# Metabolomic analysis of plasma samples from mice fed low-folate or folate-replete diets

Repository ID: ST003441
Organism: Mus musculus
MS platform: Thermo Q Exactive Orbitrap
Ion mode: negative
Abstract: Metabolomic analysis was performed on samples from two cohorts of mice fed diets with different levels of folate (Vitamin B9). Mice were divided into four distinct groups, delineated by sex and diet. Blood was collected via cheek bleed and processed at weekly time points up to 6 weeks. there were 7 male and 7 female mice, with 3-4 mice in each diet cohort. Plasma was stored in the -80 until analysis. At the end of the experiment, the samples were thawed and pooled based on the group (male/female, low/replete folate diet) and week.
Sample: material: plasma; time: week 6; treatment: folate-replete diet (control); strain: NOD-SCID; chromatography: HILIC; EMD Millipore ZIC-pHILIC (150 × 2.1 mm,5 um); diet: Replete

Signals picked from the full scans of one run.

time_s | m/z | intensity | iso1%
1064 | 841.725 | 5.0e4 | -
1064 | 693.767 | 3.7e4 | -
1065 | 860.387 | 5.8e4 | -
1065 | 838.398 | 5.4e4 | 86
1066 | 82.974 | 1.6e5 | -
1066 | 803.074 | 1.0e5 | -
1066 | 873.716 | 6.1e4 | 93
1069 | 895.374 | 1.8e5 | -
1072 | 188.930 | 2.3e5 | -
1072 | 898.210 | 1.3e5 | -
1072 | 123.005 | 9.5e4 | -
1073 | 802.743 | 4.2e5 | -
1073 | 613.301 | 2.8e5 | -
1073 | 134.973 | 2.5e5 | -
1073 | 482.872 | 2.2e5 | -
1073 | 185.972 | 1.3e5 | -
1073 | 754.421 | 1.2e5 | -
1073 | 286.891 | 1.2e5 | -
1073 | 91.638 | 1.2e5 | -
1073 | 76.200 | 5.1e4 | -
1074 | 256.927 | 2.8e5 | -
1074 | 983.677 | 2.6e5 | -
1074 | 633.297 | 2.4e5 | 72
1074 | 560.818 | 2.2e5 | -
1074 | 845.229 | 2.2e5 | -
1074 | 95.980 | 1.9e5 | -
1074 | 156.955 | 1.7e5 | -
1074 | 522.864 | 1.7e5 | -
1074 | 183.984 | 1.4e5 | -
1074 | 73.029 | 9.6e4 | -
1074 | 951.195 | 6.9e4 | -
1075 | 970.689 | 3.8e5 | -
1075 | 719.267 | 3.4e5 | -
1075 | 666.283 | 3.1e5 | 53
1075 | 122.972 | 3.0e5 | -
1075 | 122.963 | 2.6e5 | -
1075 | 228.917 | 2.6e5 | -
1075 | 860.053 | 2.3e5 | -
1075 | 162.951 | 2.2e5 | -
1075 | 825.063 | 2.2e5 | -
